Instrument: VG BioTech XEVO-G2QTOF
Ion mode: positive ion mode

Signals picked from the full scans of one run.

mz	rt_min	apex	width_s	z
107.052	3.09	1.6e2	6	-
77.039	3.09	1.2e2	4	-
145.028	3.10	2.6e3	6	1
163.038	3.11	5.6e3	6	1
135.044	3.11	1.7e3	6	1
136.051	3.16	5.9e1	4	-
164.049	3.16	3.9e1	5	-
145.022	3.24	4.8e1	5	-
135.043	3.26	6.3e1	2	-
90.044	3.34	3.6e1	4	-
163.038	3.38	2.7e3	4	1
145.028	3.38	1.1e3	4	-
135.044	3.38	7.2e2	3	-
117.034	3.38	5.5e2	4	1
79.054	3.38	8.4e1	2	-
135.042	3.39	7.3e2	3	-
89.037	3.40	4.5e2	4	-
107.047	3.40	7.3e1	3	-
146.029	3.41	1.3e2	3	-
240.160	3.47	2.2e3	4	1
140.106	3.47	9.5e2	4	-
112.075	3.47	2.8e2	3	-
235.181	3.54	1.3e3	3	-
86.096	3.55	9.7e2	3	-
87.100	3.56	7.0e1	2	-
236.185	3.57	1.5e2	1	-
933.246	3.62	7.6e2	4	-
805.190	3.63	1.3e2	1	-
852.293	3.63	1.5e2	1	-
934.193	3.66	7.4e1	2	-
932.245	3.67	2.3e3	3	-
934.241	3.67	2.5e2	3	-
852.303	3.67	1.0e2	3	-
639.116	3.67	6.1e1	1	-
179.048	3.68	7.0e1	6	-
853.296	3.69	6.0e1	3	-
687.217	3.69	4.6e1	3	-
935.247	3.69	1.4e2	3	-
834.289	3.69	1.2e2	2	-
835.266	3.70	9.5e1	3	-
914.226	3.70	7.6e1	2	-
916.247	3.74	1.5e3	3	-
787.213	3.74	1.6e2	3	-
818.285	3.74	2.1e2	3	-
918.222	3.74	1.6e2	3	-
224.165	3.79	3.5e3	3	-
124.112	3.80	1.1e3	3	-
648.212	3.88	9.5e2	1	-
611.156	3.91	2.8e2	1	-
612.176	3.93	6.9e1	2	-
305.060	3.93	5.4e1	2	-
305.059	4.06	1.4e2	2	-
137.022	4.06	1.1e2	2	-
303.050	4.07	3.7e3	2	-
153.016	4.07	3.2e2	1	-
229.045	4.07	1.6e2	1	-
287.055	4.11	2.2e4	4	1
449.108	4.11	5.3e3	4	1
153.020	4.12	1.8e2	5	-
290.061	4.17	2.5e1	5	-
451.129	4.17	6.0e1	3	-
450.118	4.18	2.3e2	2	-
451.120	4.20	5.2e1	3	-
288.057	4.20	2.5e2	5	-
650.237	4.44	9.2e1	3	-
649.219	4.44	4.1e2	1	-
271.060	4.49	2.8e3	3	1
433.112	4.49	6.6e2	1	-
301.070	4.57	1.4e3	3	-
286.052	4.57	1.9e2	3	-
303.075	4.57	7.7e1	3	-
286.042	4.58	2.1e2	2	-
463.123	4.58	5.1e2	2	1
464.135	4.59	1.2e2	1	-
302.070	4.60	1.9e2	1	-
122.025	4.65	5.4e1	2	-
632.217	4.66	1.2e3	2	1
651.194	4.76	3.9e1	4	-
499.199	4.77	1.2e2	1	-
509.178	4.77	5.5e2	2	-
651.210	4.77	8.8e1	1	-
631.205	4.77	5.1e1	3	-
528.197	4.77	1.8e2	2	-
463.175	4.77	5.9e1	3	-
648.211	4.78	4.5e3	3	1
492.178	4.78	8.8e1	3	-
491.177	4.78	1.5e2	2	-
481.169	4.78	1.1e2	2	-
429.155	4.78	7.9e1	3	-
122.027	4.79	4.5e2	3	-
171.077	4.79	4.0e1	6	-
650.224	4.86	1.8e2	2	-
630.179	4.86	5.4e1	3	-
122.029	4.87	1.5e2	5	-
649.181	4.87	7.9e1	1	-
122.025	4.88	2.5e2	2	-
527.191	4.88	2.1e2	1	-
630.208	4.88	1.7e2	3	-
509.169	4.88	1.2e2	2	-
631.220	4.88	4.8e1	2	-
528.190	4.89	7.9e1	1	-
491.171	5.01	1.1e2	4	-
509.166	5.02	1.2e2	4	-
492.167	5.02	4.3e1	3	-
243.101	5.02	2.7e1	5	-
607.140	5.03	3.8e2	7	1
509.179	5.03	2.6e2	5	-
607.159	5.05	3.8e2	5	-
509.158	5.05	1.2e2	3	-
135.082	5.12	6.4e1	5	-
171.076	5.14	1.1e2	4	-
511.183	5.14	1.1e2	4	-
145.101	5.15	6.1e1	7	-
481.192	5.16	1.2e2	4	-
492.185	5.16	1.1e2	3	-
147.081	5.17	1.0e2	3	-
195.080	5.18	2.6e1	4	-
491.168	5.20	3.2e2	6	-
187.074	5.20	5.8e1	5	-
491.191	5.20	1.4e2	5	-
473.156	5.21	2.2e2	4	-
171.078	5.21	7.3e1	5	-
509.181	5.24	2.0e3	8	1
492.171	5.24	1.0e2	4	-
511.204	5.26	1.2e2	5	-
466.193	5.27	4.7e1	3	-
591.154	5.28	8.6e2	3	1
451.166	5.30	9.3e1	4	-
463.169	5.42	1.4e2	7	-
499.196	5.43	8.1e1	7	-
509.176	5.44	5.9e2	10	1
171.077	5.44	9.7e1	5	-
527.191	5.46	2.0e3	9	1
509.187	5.46	5.9e2	8	-
491.158	5.49	1.3e2	9	-
529.209	5.49	6.8e1	8	-
473.160	5.49	3.8e1	7	-
481.191	5.50	1.6e2	5	-
481.179	5.52	1.5e2	7	-
481.189	5.58	8.1e1	3	-
588.267	5.64	3.8e2	1	1
589.290	5.65	5.9e1	2	-
421.238	5.65	1.1e2	2	-
251.142	5.65	1.0e2	2	-
171.079	5.67	7.8e1	4	-
509.176	5.68	6.0e2	2	-
481.192	5.68	8.1e1	2	-
509.199	5.70	2.1e2	3	-
510.184	5.71	2.0e2	3	1
491.179	5.71	1.3e2	3	-
465.182	5.81	9.7e1	4	-
511.203	5.82	1.3e2	4	-
483.201	5.83	1.5e3	7	1
610.168	5.83	1.9e2	4	-
475.178	5.83	8.9e1	3	-
511.183	5.85	1.2e2	5	-
591.171	5.85	6.4e1	6	-
611.159	5.86	9.9e1	5	-
609.171	5.90	3.1e2	6	-
485.216	5.93	1.2e2	6	-
447.177	5.93	8.9e1	3	-
465.208	5.93	5.8e1	5	-
483.194	5.96	1.8e2	1	-
491.169	6.03	1.4e3	4	1
509.181	6.03	1.1e3	4	1
492.164	6.03	2.1e2	4	-
493.180	6.23	6.1e1	3	-
511.209	6.23	6.5e1	2	-
405.287	6.29	6.9e1	1	-
707.368	6.29	3.1e2	1	-
491.170	6.31	7.5e1	3	-
509.181	6.31	9.8e2	4	1
535.242	6.45	1.9e2	3	-
511.193	6.59	1.0e2	5	-
527.192	6.61	2.6e3	4	1
491.182	6.61	2.0e2	5	-
493.175	6.61	1.5e2	5	-
171.079	6.61	7.9e1	6	-
509.181	6.61	1.6e3	4	-
465.153	6.62	2.4e2	4	-
213.086	6.62	3.9e1	6	-
492.160	6.63	8.1e1	4	-
509.181	6.83	9.8e1	6	-
149.023	7.45	3.9e2	3	-
179.084	7.69	5.8e1	2	-
493.187	7.70	1.4e3	4	-
131.088	7.70	4.5e1	3	-
511.198	7.71	2.6e3	4	1
495.196	7.71	1.2e2	2	-
476.172	7.71	7.6e1	3	-
173.098	7.71	7.0e1	2	-
429.169	7.71	5.8e1	3	-
451.182	7.72	1.2e2	3	-
476.189	7.72	1.0e2	2	-
475.164	7.73	1.3e2	2	-
253.089	7.73	5.7e1	2	-
387.166	7.74	4.9e1	2	-
267.269	10.88	1.0e2	4	-
109.102	10.92	7.6e1	3	-
282.278	11.11	3.9e2	2	-
265.250	11.12	7.6e1	2	-
124.112	11.15	1.6e2	13	-
224.162	11.16	3.0e2	13	-
141.956	11.25	9.8e1	11	-
225.166	11.26	5.1e1	7	-
97.967	11.33	1.5e2	5	-
141.960	11.35	7.9e1	5	-
97.967	11.49	7.1e1	15	-
225.165	11.56	2.9e1	15	-
124.110	11.62	1.2e2	5	-
124.110	11.68	9.8e1	4	-
225.177	11.68	4.6e1	6	-
224.165	11.69	2.0e2	16	-
224.160	11.74	1.6e2	18	-
141.955	11.76	1.5e2	5	-
97.971	11.77	1.1e2	7	-
225.169	11.78	4.0e1	5	-
141.959	12.03	1.3e2	2	-
97.968	12.09	7.4e1	10	-
97.966	12.28	2.2e1	6	-
141.958	12.60	2.3e2	5	-
97.968	12.63	6.0e1	12	-
97.968	13.16	7.8e1	8	-
141.959	13.17	4.2e1	7	-
97.969	13.75	3.9e1	7	-
